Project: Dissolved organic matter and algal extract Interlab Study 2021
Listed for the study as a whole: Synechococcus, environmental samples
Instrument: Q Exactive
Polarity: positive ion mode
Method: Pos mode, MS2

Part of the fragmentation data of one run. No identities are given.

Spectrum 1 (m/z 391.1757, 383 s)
[83.050,57%]
[93.071,52%]
[107.086,67%]
[109.065,63%]
[119.086,63%]
[149.023,86%]
[157.102,65%]
[159.117,54%]
[173.096,55%]
[197.096,55%]
[199.112,53%]
[201.091,54%]
[211.111,59%]
[213.091,53%]
[225.127,56%]
[227.107,58%]
[239.107,73%]
[267.139,71%]
[271.130,61%]
[285.149,56%]
[295.134,61%]
[299.128,55%]
[313.144,82%]
[327.159,61%]
[331.116,60%]
[345.167,62%]
[359.156,59%]
[373.169,100%]

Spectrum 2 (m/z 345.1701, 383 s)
[79.055,23%]
[83.050,21%]
[93.070,24%]
[95.050,22%]
[95.086,26%]
[105.070,28%]
[107.086,21%]
[109.065,23%]
[119.086,25%]
[121.065,24%]
[133.101,21%]
[135.080,20%]
[147.080,20%]
[211.112,33%]
[225.092,20%]
[225.127,20%]
[239.106,21%]
[239.144,23%]
[241.123,19%]
[243.101,23%]
[267.141,21%]
[271.134,23%]
[285.113,24%]
[285.150,22%]
[299.129,20%]
[299.164,36%]
[327.160,41%]
[345.174,100%]

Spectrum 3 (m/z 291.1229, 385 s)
[91.055,42%]
[105.070,28%]
[119.086,43%]
[143.086,30%]
[145.101,33%]
[157.101,49%]
[159.117,35%]
[161.096,27%]
[171.081,25%]
[171.117,35%]
[173.096,27%]
[175.112,25%]
[185.096,41%]
[185.132,27%]
[187.112,25%]
[189.091,36%]
[199.112,32%]
[203.106,36%]
[213.092,28%]
[217.086,26%]
[217.121,46%]
[231.100,60%]
[231.135,38%]
[245.116,44%]
[245.153,38%]
[273.114,30%]
[273.149,32%]
[291.126,100%]

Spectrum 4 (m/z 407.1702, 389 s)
[81.071,52%]
[86.097,55%]
[93.070,72%]
[95.050,49%]
[95.086,57%]
[107.086,54%]
[109.065,53%]
[120.081,66%]
[121.101,48%]
[133.101,59%]
[213.091,47%]
[223.112,47%]
[229.123,55%]
[241.122,66%]
[255.138,48%]
[269.117,75%]
[273.113,48%]
[283.133,60%]
[287.128,54%]
[301.144,51%]
[315.124,55%]
[329.139,79%]
[347.153,55%]
[357.133,48%]
[361.165,53%]
[389.161,64%]
[389.283,64%]
[407.170,100%]

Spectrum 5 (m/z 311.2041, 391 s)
[67.055,9%]
[69.071,6%]
[81.071,12%]
[87.027,7%]
[93.071,9%]
[95.086,14%]
[107.086,10%]
[109.101,18%]
[119.086,6%]
[121.101,9%]
[127.021,7%]
[133.101,9%]
[135.081,7%]
[145.101,7%]
[149.096,6%]
[159.117,6%]
[163.075,7%]
[177.091,7%]
[187.077,8%]
[187.112,6%]
[191.070,7%]
[191.107,6%]
[205.086,7%]
[205.122,8%]
[233.117,10%]
[237.167,11%]
[293.139,9%]
[311.204,100%]

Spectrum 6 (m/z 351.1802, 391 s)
[93.070,47%]
[109.065,54%]
[119.086,51%]
[157.101,50%]
[171.117,48%]
[173.096,53%]
[175.075,53%]
[185.097,63%]
[187.112,50%]
[189.091,48%]
[199.112,59%]
[203.107,67%]
[213.090,61%]
[217.087,50%]
[217.122,68%]
[227.107,60%]
[231.102,64%]
[245.117,100%]
[259.096,51%]
[259.133,57%]
[273.112,72%]
[287.129,72%]
[291.125,62%]
[305.140,76%]
[319.120,57%]
[333.133,64%]
[333.168,56%]
[351.185,87%]

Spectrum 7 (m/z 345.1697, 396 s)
[81.071,20%]
[93.070,26%]
[95.086,21%]
[105.070,21%]
[107.086,26%]
[109.065,20%]
[119.086,25%]
[121.065,20%]
[123.081,20%]
[143.085,19%]
[156.102,27%]
[157.101,22%]
[158.118,43%]
[176.129,24%]
[197.096,24%]
[197.133,21%]
[211.112,24%]
[225.128,27%]
[239.144,20%]
[257.116,22%]
[271.134,20%]
[281.154,20%]
[285.116,21%]
[285.149,23%]
[299.129,26%]
[299.165,35%]
[327.160,38%]
[345.174,100%]

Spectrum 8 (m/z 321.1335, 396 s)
[70.066,37%]
[93.070,35%]
[105.070,34%]
[119.086,42%]
[135.081,36%]
[145.101,54%]
[157.101,37%]
[159.081,42%]
[159.117,38%]
[173.096,68%]
[187.075,35%]
[187.112,49%]
[201.091,53%]
[201.127,42%]
[215.107,72%]
[219.102,41%]
[229.122,40%]
[243.101,46%]
[257.117,43%]
[257.154,41%]
[261.110,61%]
[261.148,36%]
[275.128,60%]
[275.165,47%]
[289.113,36%]
[303.123,52%]
[303.160,63%]
[321.135,100%]

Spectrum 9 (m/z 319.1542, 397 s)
[119.086,22%]
[143.086,22%]
[145.101,28%]
[157.101,34%]
[159.117,24%]
[171.117,37%]
[173.096,28%]
[185.096,31%]
[185.132,29%]
[187.112,22%]
[199.112,37%]
[203.106,23%]
[213.091,28%]
[213.127,32%]
[227.107,31%]
[227.142,22%]
[231.101,31%]
[231.137,26%]
[241.123,30%]
[245.116,26%]
[255.101,21%]
[255.137,27%]
[259.098,30%]
[259.133,40%]
[273.113,22%]
[273.149,44%]
[301.144,52%]
[319.156,100%]

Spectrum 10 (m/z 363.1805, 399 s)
[107.086,52%]
[109.065,53%]
[121.101,51%]
[135.081,51%]
[145.101,56%]
[157.102,52%]
[173.096,66%]
[187.112,51%]
[197.097,53%]
[201.092,52%]
[211.113,55%]
[215.106,68%]
[229.122,100%]
[239.107,47%]
[243.102,59%]
[243.138,58%]
[257.118,86%]
[257.153,64%]
[271.134,67%]
[285.113,72%]
[285.149,50%]
[299.129,46%]
[303.123,65%]
[317.141,64%]
[317.176,62%]
[331.120,47%]
[345.134,64%]
[345.172,76%]

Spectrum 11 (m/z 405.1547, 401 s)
[81.071,59%]
[83.050,79%]
[93.071,79%]
[107.086,76%]
[109.065,60%]
[133.101,59%]
[135.081,60%]
[145.101,61%]
[157.101,68%]
[169.101,58%]
[225.091,58%]
[227.107,67%]
[239.108,66%]
[241.123,65%]
[243.102,58%]
[253.122,60%]
[267.101,56%]
[267.138,59%]
[281.118,70%]
[285.112,62%]
[299.128,100%]
[299.164,61%]
[313.144,72%]
[327.127,79%]
[327.158,84%]
[345.133,84%]
[359.148,68%]
[387.179,80%]

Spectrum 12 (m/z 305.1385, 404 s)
[93.070,28%]
[107.086,27%]
[119.086,28%]
[143.086,30%]
[145.101,29%]
[157.101,41%]
[159.081,30%]
[159.117,35%]
[161.096,27%]
[171.117,45%]
[173.096,33%]
[185.096,47%]
[185.132,31%]
[189.091,29%]
[199.112,41%]
[203.106,36%]
[213.092,28%]
[213.127,29%]
[217.122,45%]
[227.107,45%]
[231.100,31%]
[231.137,35%]
[245.116,60%]
[245.153,30%]
[259.133,66%]
[287.129,42%]
[287.164,42%]
[305.141,100%]

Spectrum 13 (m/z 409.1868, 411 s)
[67.055,64%]
[81.071,73%]
[84.082,65%]
[91.055,100%]
[93.071,60%]
[95.086,70%]
[105.071,91%]
[107.086,80%]
[119.086,95%]
[121.101,64%]
[131.086,73%]
[133.101,75%]
[143.118,87%]
[145.101,60%]
[157.101,65%]
[169.101,57%]
[171.117,64%]
[173.097,59%]
[201.091,58%]
[243.102,72%]
[243.138,59%]
[257.117,61%]
[271.098,60%]
[285.149,76%]
[303.123,67%]
[331.154,67%]
[377.165,67%]
[391.178,78%]

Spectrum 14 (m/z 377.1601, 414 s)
[93.071,28%]
[107.086,33%]
[109.065,26%]
[119.086,27%]
[135.080,27%]
[145.101,27%]
[157.101,34%]
[183.117,26%]
[187.112,29%]
[211.112,29%]
[215.108,30%]
[225.128,28%]
[229.121,31%]
[243.102,30%]
[243.137,36%]
[253.122,26%]
[257.117,33%]
[271.133,46%]
[285.113,26%]
[285.149,32%]
[299.128,45%]
[313.144,28%]
[317.140,43%]
[331.154,48%]
[345.138,34%]
[359.149,48%]
[359.187,29%]
[377.158,100%]

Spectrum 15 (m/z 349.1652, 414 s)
[119.086,33%]
[135.080,35%]
[145.101,29%]
[157.101,36%]
[159.080,30%]
[159.117,33%]
[171.117,29%]
[173.096,29%]
[183.117,29%]
[187.112,34%]
[199.112,29%]
[201.091,41%]
[201.127,28%]
[215.107,40%]
[229.085,36%]
[229.122,41%]
[243.102,42%]
[243.137,47%]
[257.116,32%]
[271.134,56%]
[285.149,49%]
[289.145,54%]
[303.124,31%]
[303.161,49%]
[313.144,30%]
[317.102,38%]
[331.156,74%]
[349.168,100%]

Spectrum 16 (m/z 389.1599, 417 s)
[81.071,41%]
[83.050,32%]
[93.071,37%]
[95.086,31%]
[99.045,38%]
[105.070,34%]
[107.086,45%]
[109.065,35%]
[121.101,32%]
[123.080,29%]
[135.080,33%]
[145.101,33%]
[171.117,31%]
[173.096,36%]
[213.091,36%]
[223.113,34%]
[227.106,35%]
[241.123,35%]
[283.134,37%]
[283.169,30%]
[287.135,33%]
[297.149,31%]
[311.127,41%]
[329.140,48%]
[343.154,45%]
[357.134,29%]
[371.147,42%]
[389.157,100%]

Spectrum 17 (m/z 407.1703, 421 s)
[84.082,45%]
[93.071,41%]
[107.086,36%]
[109.065,38%]
[119.086,46%]
[123.081,44%]
[143.118,73%]
[159.080,41%]
[171.116,42%]
[213.092,38%]
[227.106,49%]
[229.123,38%]
[241.122,54%]
[255.138,35%]
[269.117,58%]
[283.133,52%]
[285.148,42%]
[287.128,38%]
[297.149,35%]
[301.144,51%]
[311.128,48%]
[329.138,60%]
[343.155,34%]
[347.150,44%]
[361.164,44%]
[389.158,43%]
[390.158,35%]
[407.169,100%]

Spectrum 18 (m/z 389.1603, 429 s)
[81.071,32%]
[83.050,40%]
[93.071,29%]
[95.050,40%]
[99.044,33%]
[105.070,27%]
[107.086,33%]
[109.065,44%]
[119.086,41%]
[121.065,27%]
[133.101,38%]
[137.060,27%]
[157.101,28%]
[211.111,29%]
[213.092,27%]
[241.122,32%]
[255.138,31%]
[269.117,28%]
[283.133,49%]
[297.149,31%]
[311.127,38%]
[325.143,27%]
[329.138,40%]
[343.154,50%]
[357.136,28%]
[371.148,44%]
[371.187,30%]
[389.156,100%]

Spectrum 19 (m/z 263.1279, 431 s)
[105.070,24%]
[107.086,24%]
[119.086,32%]
[131.086,27%]
[133.101,30%]
[143.086,34%]
[145.101,23%]
[147.080,29%]
[147.117,27%]
[157.051,28%]
[157.101,42%]
[159.080,28%]
[159.117,29%]
[161.096,42%]
[171.117,23%]
[175.075,37%]
[175.112,55%]
[185.096,30%]
[189.091,49%]
[189.127,33%]
[203.069,41%]
[203.107,81%]
[217.086,23%]
[217.122,60%]
[231.104,23%]
[245.117,34%]
[245.153,29%]
[263.131,100%]

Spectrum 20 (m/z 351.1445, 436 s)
[83.050,45%]
[107.086,44%]
[119.086,49%]
[143.085,43%]
[145.101,45%]
[157.101,42%]
[159.080,38%]
[161.096,40%]
[171.117,53%]
[185.096,53%]
[187.112,43%]
[189.091,50%]
[199.112,50%]
[203.107,50%]
[213.091,40%]
[217.086,48%]
[217.122,50%]
[227.107,52%]
[231.102,69%]
[245.117,65%]
[273.113,65%]
[273.147,50%]
[291.124,65%]
[305.139,47%]
[319.117,44%]
[333.133,55%]
[333.169,67%]
[351.140,100%]

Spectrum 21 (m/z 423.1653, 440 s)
[81.071,67%]
[83.050,60%]
[93.071,62%]
[107.086,69%]
[109.065,73%]
[119.086,71%]
[123.081,63%]
[135.080,64%]
[157.101,63%]
[173.096,63%]
[211.112,63%]
[215.106,59%]
[227.107,60%]
[229.122,64%]
[231.101,63%]
[239.108,62%]
[241.122,65%]
[243.101,60%]
[257.117,66%]
[271.097,62%]
[285.112,87%]
[299.128,77%]
[317.138,63%]
[327.160,62%]
[345.133,75%]
[345.170,65%]
[363.145,61%]
[423.159,100%]

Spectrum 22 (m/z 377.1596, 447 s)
[93.071,30%]
[95.086,27%]
[107.086,27%]
[109.065,28%]
[157.101,29%]
[171.117,27%]
[173.096,34%]
[187.112,26%]
[197.133,27%]
[211.111,32%]
[225.128,29%]
[229.122,37%]
[239.108,29%]
[243.138,32%]
[253.123,39%]
[257.118,44%]
[271.133,51%]
[285.113,27%]
[285.149,31%]
[299.132,38%]
[299.164,35%]
[313.143,29%]
[317.139,42%]
[331.154,40%]
[345.135,31%]
[359.148,47%]
[359.183,31%]
[377.157,100%]

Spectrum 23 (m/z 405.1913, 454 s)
[81.071,67%]
[93.071,66%]
[95.050,48%]
[95.086,54%]
[105.070,53%]
[107.086,63%]
[119.086,54%]
[121.101,59%]
[135.081,48%]
[137.046,66%]
[145.101,60%]
[161.096,59%]
[187.112,48%]
[189.091,49%]
[214.159,99%]
[215.107,100%]
[225.128,58%]
[229.123,50%]
[285.149,48%]
[299.128,61%]
[299.164,56%]
[309.148,50%]
[313.143,48%]
[327.123,55%]
[327.159,66%]
[345.172,51%]
[359.187,48%]
[387.181,50%]

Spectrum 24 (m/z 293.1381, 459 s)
[81.071,34%]
[95.086,29%]
[107.086,31%]
[119.086,39%]
[123.081,36%]
[133.101,31%]
[135.081,27%]
[145.101,42%]
[159.080,39%]
[159.117,39%]
[173.096,54%]
[177.091,27%]
[187.075,31%]
[187.112,54%]
[191.106,33%]
[201.091,42%]
[205.122,41%]
[215.106,45%]
[219.101,36%]
[219.137,27%]
[229.122,29%]
[233.080,34%]
[233.117,64%]
[247.132,39%]
[261.112,34%]
[275.129,39%]
[275.164,28%]
[293.139,100%]

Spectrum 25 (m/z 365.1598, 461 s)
[93.070,45%]
[95.086,45%]
[107.086,48%]
[109.065,48%]
[119.086,50%]
[121.101,44%]
[145.101,46%]
[157.101,45%]
[171.117,44%]
[189.091,48%]
[199.112,64%]
[203.106,56%]
[213.127,48%]
[217.123,46%]
[227.107,71%]
[231.101,46%]
[241.122,77%]
[245.117,69%]
[259.133,54%]
[269.117,45%]
[273.113,56%]
[287.128,83%]
[305.139,68%]
[315.123,44%]
[319.155,50%]
[333.134,59%]
[347.149,64%]
[365.157,100%]

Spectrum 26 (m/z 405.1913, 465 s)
[81.071,34%]
[93.070,40%]
[95.050,38%]
[95.086,44%]
[107.086,48%]
[119.086,42%]
[121.102,31%]
[123.081,35%]
[135.080,36%]
[136.062,64%]
[137.046,100%]
[157.101,35%]
[211.112,40%]
[215.107,49%]
[229.124,32%]
[239.106,32%]
[253.124,34%]
[271.134,31%]
[285.149,45%]
[299.129,43%]
[299.165,36%]
[313.143,39%]
[327.123,31%]
[327.159,44%]
[345.170,36%]
[355.154,34%]
[359.186,34%]
[387.180,44%]

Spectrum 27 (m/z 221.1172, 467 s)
[55.055,19%]
[83.086,29%]
[91.055,12%]
[97.102,30%]
[105.070,22%]
[107.086,17%]
[119.086,30%]
[121.065,12%]
[121.101,12%]
[123.081,11%]
[125.096,19%]
[133.065,16%]
[133.101,32%]
[137.096,13%]
[147.080,21%]
[147.117,21%]
[161.060,25%]
[161.096,53%]
[161.132,19%]
[163.075,14%]
[175.076,13%]
[175.112,31%]
[179.107,18%]
[189.091,13%]
[193.122,12%]
[203.106,24%]
[204.175,18%]
[221.116,100%]

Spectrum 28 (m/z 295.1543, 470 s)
[81.071,49%]
[95.086,65%]
[107.086,55%]
[109.065,50%]
[119.086,68%]
[121.102,54%]
[123.081,53%]
[126.022,62%]
[133.101,67%]
[147.080,63%]
[147.117,47%]
[161.096,67%]
[171.117,45%]
[175.076,76%]
[175.112,63%]
[189.091,62%]
[189.127,55%]
[203.107,71%]
[217.086,61%]
[217.123,80%]
[221.115,51%]
[235.095,68%]
[235.131,68%]
[245.118,48%]
[249.147,50%]
[263.127,56%]
[277.145,59%]
[295.156,100%]

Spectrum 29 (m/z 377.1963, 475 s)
[81.071,66%]
[93.071,69%]
[95.086,57%]
[107.086,72%]
[109.065,63%]
[119.086,56%]
[123.081,55%]
[145.101,59%]
[171.117,66%]
[173.096,64%]
[187.112,60%]
[211.112,63%]
[215.106,59%]
[225.128,62%]
[229.123,69%]
[239.107,74%]
[243.138,59%]
[257.117,78%]
[257.153,58%]
[271.133,100%]
[299.128,79%]
[299.165,77%]
[313.143,58%]
[317.139,83%]
[331.155,61%]
[345.133,59%]
[359.148,67%]
[359.185,74%]

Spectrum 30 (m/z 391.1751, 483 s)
[81.071,34%]
[99.045,34%]
[107.086,51%]
[109.066,42%]
[119.086,43%]
[123.081,42%]
[133.101,34%]
[149.023,81%]
[157.101,38%]
[159.117,33%]
[161.096,33%]
[211.112,42%]
[225.127,45%]
[229.122,35%]
[239.106,33%]
[243.139,33%]
[253.124,41%]
[257.117,37%]
[271.133,45%]
[285.149,53%]
[299.128,39%]
[313.143,62%]
[327.159,33%]
[331.154,55%]
[345.169,40%]
[359.149,48%]
[373.164,46%]
[391.172,100%]

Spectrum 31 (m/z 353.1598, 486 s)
[93.070,62%]
[95.086,57%]
[107.086,58%]
[109.065,60%]
[119.086,59%]
[121.101,55%]
[123.081,65%]
[133.101,62%]
[145.101,69%]
[159.080,70%]
[159.117,63%]
[173.096,98%]
[187.112,68%]
[191.107,69%]
[201.091,67%]
[205.122,59%]
[215.107,100%]
[219.101,85%]
[229.122,63%]
[233.117,99%]
[243.101,59%]
[247.133,65%]
[257.117,55%]
[261.112,69%]
[275.128,78%]
[293.140,65%]
[335.149,58%]
[353.163,97%]

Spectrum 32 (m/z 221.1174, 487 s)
[91.055,12%]
[93.071,13%]
[95.050,12%]
[97.065,14%]
[105.070,21%]
[107.086,13%]
[109.065,15%]
[119.086,30%]
[121.065,15%]
[121.101,11%]
[123.081,14%]
[133.065,15%]
[133.101,35%]
[137.060,11%]
[137.096,13%]
[147.081,22%]
[147.117,18%]
[149.060,74%]
[157.101,11%]
[161.060,25%]
[161.096,61%]
[161.133,16%]
[175.112,33%]
[179.107,25%]
[189.091,11%]
[193.122,23%]
[203.107,34%]
[221.116,100%]

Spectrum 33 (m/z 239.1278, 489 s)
[81.071,30%]
[93.070,30%]
[95.050,31%]
[95.086,37%]
[97.065,27%]
[105.070,32%]
[107.086,29%]
[109.065,40%]
[109.102,24%]
[111.044,37%]
[119.086,40%]
[121.102,45%]
[123.081,82%]
[133.101,47%]
[137.060,37%]
[137.096,32%]
[151.076,20%]
[161.096,51%]
[165.091,23%]
[175.112,36%]
[179.071,36%]
[179.107,84%]
[193.122,47%]
[203.107,50%]
[207.102,21%]
[221.117,100%]
[221.152,32%]
[239.125,57%]

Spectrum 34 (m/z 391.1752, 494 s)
[81.071,37%]
[93.070,40%]
[95.086,45%]
[105.070,33%]
[107.086,38%]
[109.065,49%]
[109.102,35%]
[119.086,43%]
[121.102,40%]
[123.081,42%]
[149.023,83%]
[157.101,39%]
[159.117,36%]
[197.133,32%]
[211.112,39%]
[225.127,41%]
[229.122,34%]
[243.138,36%]
[257.118,35%]
[271.133,43%]
[285.148,43%]
[299.128,39%]
[313.143,64%]
[331.154,60%]
[345.170,36%]
[359.149,41%]
[373.161,46%]
[391.172,100%]

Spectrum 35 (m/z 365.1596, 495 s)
[81.071,41%]
[93.070,39%]
[95.050,37%]
[95.086,50%]
[107.086,53%]
[123.081,36%]
[133.101,39%]
[135.080,36%]
[145.101,38%]
[157.101,38%]
[173.096,39%]
[185.096,39%]
[187.112,41%]
[199.112,42%]
[217.122,39%]
[227.107,59%]
[231.101,44%]
[241.122,39%]
[245.117,55%]
[259.134,49%]
[273.113,46%]
[287.129,59%]
[287.165,43%]
[301.181,40%]
[305.140,46%]
[347.152,41%]
[347.182,45%]
[365.156,100%]

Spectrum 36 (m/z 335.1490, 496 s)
[70.066,96%]
[95.086,30%]
[107.086,40%]
[109.065,31%]
[119.086,38%]
[123.081,40%]
[135.080,30%]
[145.101,38%]
[159.081,32%]
[159.117,38%]
[171.117,40%]
[173.096,42%]
[187.112,44%]
[201.091,31%]
[201.127,38%]
[211.113,32%]
[215.107,61%]
[229.122,62%]
[243.139,35%]
[257.118,52%]
[257.153,38%]
[275.128,55%]
[275.164,33%]
[289.144,43%]
[303.123,39%]
[317.139,36%]
[317.174,58%]
[335.149,100%]

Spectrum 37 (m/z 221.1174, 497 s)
[83.050,15%]
[85.029,20%]
[91.055,12%]
[93.071,12%]
[105.070,24%]
[107.086,13%]
[109.065,16%]
[119.086,29%]
[121.065,11%]
[121.101,12%]
[123.081,35%]
[133.065,14%]
[133.101,35%]
[137.060,12%]
[137.096,20%]
[147.080,18%]
[147.117,18%]
[161.060,17%]
[161.096,100%]
[161.132,16%]
[163.075,14%]
[165.055,23%]
[175.112,48%]
[175.148,12%]
[179.107,35%]
[193.122,32%]
[203.107,61%]
[221.115,92%]

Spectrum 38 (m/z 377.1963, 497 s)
[69.034,62%]
[81.071,43%]
[107.086,57%]
[109.065,40%]
[109.102,40%]
[119.086,42%]
[140.038,100%]
[151.076,40%]
[159.116,40%]
[178.099,65%]
[183.117,43%]
[211.112,57%]
[229.124,41%]
[239.107,46%]
[243.139,44%]
[257.117,58%]
[271.133,57%]
[274.193,75%]
[285.113,41%]
[285.149,39%]
[299.128,57%]
[299.165,56%]
[303.160,41%]
[317.139,54%]
[317.175,45%]
[359.148,47%]
[359.188,57%]
[377.201,78%]

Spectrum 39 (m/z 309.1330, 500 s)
[81.071,29%]
[93.071,22%]
[95.086,25%]
[105.070,19%]
[107.086,27%]
[109.065,30%]
[109.102,24%]
[119.086,31%]
[121.101,25%]
[123.081,40%]
[133.101,21%]
[137.096,20%]
[145.101,20%]
[147.081,22%]
[157.101,21%]
[161.096,24%]
[175.075,23%]
[175.112,24%]
[189.091,33%]
[189.127,22%]
[203.107,32%]
[217.087,25%]
[217.122,21%]
[231.102,31%]
[231.138,29%]
[249.110,26%]
[291.160,24%]
[309.132,100%]

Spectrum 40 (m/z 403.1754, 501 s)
[69.034,26%]
[81.071,42%]
[83.050,29%]
[93.070,33%]
[95.050,31%]
[95.086,30%]
[97.065,28%]
[107.086,33%]
[109.065,35%]
[109.102,28%]
[119.086,37%]
[121.102,32%]
[133.101,29%]
[135.081,35%]
[145.102,29%]
[147.081,33%]
[149.097,26%]
[173.096,26%]
[183.116,30%]
[187.112,28%]
[255.139,26%]
[265.123,26%]
[297.149,28%]
[311.164,27%]
[343.154,34%]
[385.159,27%]
[385.206,33%]
[403.173,100%]

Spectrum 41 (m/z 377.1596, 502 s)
[81.071,49%]
[83.050,43%]
[95.086,40%]
[97.065,39%]
[107.086,39%]
[109.065,44%]
[119.086,37%]
[123.081,38%]
[145.101,37%]
[157.101,39%]
[211.112,41%]
[229.123,50%]
[243.138,45%]
[253.123,38%]
[257.117,58%]
[257.154,36%]
[271.133,50%]
[274.193,61%]
[285.112,39%]
[285.149,42%]
[299.128,42%]
[299.164,45%]
[317.139,51%]
[317.175,39%]
[345.172,38%]
[359.148,45%]
[359.186,59%]
[377.158,100%]

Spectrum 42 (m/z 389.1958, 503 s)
[81.071,56%]
[91.055,56%]
[93.070,82%]
[95.086,68%]
[99.044,59%]
[105.070,56%]
[107.086,76%]
[109.065,72%]
[119.086,69%]
[123.081,66%]
[131.085,55%]
[133.101,74%]
[145.101,60%]
[157.101,61%]
[171.116,53%]
[183.117,66%]
[241.122,58%]
[255.111,78%]
[255.139,58%]
[269.117,56%]
[283.134,58%]
[283.170,69%]
[287.139,100%]
[311.164,81%]
[329.140,84%]
[343.191,56%]
[357.133,59%]
[371.186,62%]

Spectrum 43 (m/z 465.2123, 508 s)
[79.055,48%]
[81.071,63%]
[83.050,59%]
[93.070,100%]
[95.050,49%]
[95.086,71%]
[97.066,46%]
[99.045,42%]
[105.070,43%]
[107.086,78%]
[109.065,84%]
[109.102,66%]
[119.086,67%]
[121.065,54%]
[121.102,77%]
[123.081,77%]
[133.101,76%]
[135.081,53%]
[137.060,43%]
[145.101,54%]
[149.096,48%]
[151.075,55%]
[161.096,49%]
[163.076,45%]
[184.074,47%]
[257.118,44%]
[295.133,43%]
[415.174,46%]

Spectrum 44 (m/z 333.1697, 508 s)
[70.066,40%]
[81.071,25%]
[88.076,30%]
[93.070,22%]
[95.086,25%]
[119.086,27%]
[133.101,24%]
[145.101,26%]
[157.101,31%]
[161.096,24%]
[171.117,30%]
[185.096,26%]
[185.133,32%]
[199.112,24%]
[213.091,24%]
[213.127,30%]
[227.107,29%]
[227.143,34%]
[241.122,25%]
[245.154,26%]
[255.139,32%]
[269.154,25%]
[273.113,24%]
[273.149,39%]
[287.164,37%]
[301.144,27%]
[315.159,43%]
[333.170,100%]

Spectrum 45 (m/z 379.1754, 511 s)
[83.050,37%]
[93.070,45%]
[97.065,38%]
[107.086,56%]
[109.065,52%]
[119.086,50%]
[123.080,47%]
[133.101,45%]
[135.080,41%]
[157.101,41%]
[159.116,37%]
[173.096,41%]
[199.112,39%]
[213.128,43%]
[227.106,48%]
[241.122,52%]
[245.118,44%]
[259.132,58%]
[269.117,41%]
[273.149,52%]
[283.133,42%]
[287.128,41%]
[301.144,69%]
[319.154,54%]
[329.138,40%]
[347.148,52%]
[361.163,61%]
[379.174,100%]

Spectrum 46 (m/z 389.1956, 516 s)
[81.071,41%]
[83.050,36%]
[93.071,37%]
[95.050,29%]
[95.086,35%]
[105.070,32%]
[107.086,39%]
[109.065,33%]
[119.086,38%]
[121.101,31%]
[123.081,43%]
[133.101,34%]
[145.101,31%]
[161.096,29%]
[171.117,33%]
[173.096,30%]
[187.112,29%]
[225.128,29%]
[227.107,31%]
[241.122,28%]
[269.154,30%]
[283.134,29%]
[283.170,31%]
[311.164,33%]
[329.138,33%]
[329.176,39%]
[371.188,36%]
[389.200,100%]

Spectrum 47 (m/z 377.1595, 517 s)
[59.050,100%]
[81.071,46%]
[83.050,49%]
[95.086,47%]
[105.070,48%]
[107.086,48%]
[109.065,53%]
[119.086,44%]
[121.102,52%]
[123.080,45%]
[127.039,45%]
[135.081,51%]
[139.076,45%]
[145.101,48%]
[149.096,50%]
[211.113,47%]
[229.123,59%]
[239.107,45%]
[257.117,52%]
[271.133,54%]
[285.149,46%]
[299.128,47%]
[299.164,61%]
[317.140,56%]
[327.159,55%]
[345.134,50%]
[359.187,56%]
[377.158,85%]

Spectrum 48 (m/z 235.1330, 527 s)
[67.055,13%]
[81.071,18%]
[91.055,13%]
[93.070,19%]
[95.086,20%]
[105.070,23%]
[107.086,23%]
[119.086,29%]
[121.101,17%]
[123.081,33%]
[133.101,34%]
[135.081,17%]
[147.081,23%]
[147.117,27%]
[157.101,17%]
[161.096,36%]
[161.132,17%]
[163.075,34%]
[175.075,32%]
[175.112,44%]
[175.148,13%]
[177.091,18%]
[189.128,27%]
[193.122,18%]
[203.106,14%]
[217.122,27%]
[218.190,28%]
[235.132,100%]

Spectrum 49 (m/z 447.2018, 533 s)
[69.034,34%]
[81.071,58%]
[83.050,37%]
[86.061,34%]
[93.070,46%]
[95.050,34%]
[95.086,51%]
[99.044,34%]
[107.086,45%]
[109.065,55%]
[109.102,45%]
[115.087,44%]
[119.086,51%]
[121.101,38%]
[123.080,50%]
[132.066,52%]
[133.101,40%]
[135.081,39%]
[137.096,34%]
[145.101,40%]
[147.059,100%]
[147.080,34%]
[151.075,33%]
[157.101,33%]
[161.096,36%]
[173.096,33%]
[369.169,50%]
[447.207,59%]

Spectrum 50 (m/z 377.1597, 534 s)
[59.050,55%]
[81.071,75%]
[83.050,44%]
[93.071,46%]
[95.050,39%]
[95.086,42%]
[97.065,39%]
[107.086,47%]
[109.065,51%]
[119.086,48%]
[121.102,47%]
[123.081,55%]
[133.101,43%]
[211.111,44%]
[215.106,37%]
[229.122,39%]
[257.117,40%]
[271.133,37%]
[285.149,46%]
[299.128,55%]
[299.164,57%]
[303.159,42%]
[317.139,40%]
[317.175,46%]
[345.170,100%]
[359.151,41%]
[359.184,45%]
[377.157,75%]

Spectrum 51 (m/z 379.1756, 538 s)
[69.071,49%]
[81.071,59%]
[93.071,48%]
[95.086,66%]
[107.086,45%]
[109.065,48%]
[109.102,43%]
[119.086,56%]
[121.101,42%]
[123.081,58%]
[133.101,43%]
[159.117,45%]
[161.096,46%]
[173.096,48%]
[212.119,45%]
[227.106,51%]
[241.122,51%]
[245.118,42%]
[255.138,44%]
[259.132,53%]
[273.149,44%]
[283.133,44%]
[287.128,58%]
[301.143,68%]
[319.154,58%]
[329.139,43%]
[361.165,46%]
[379.172,100%]
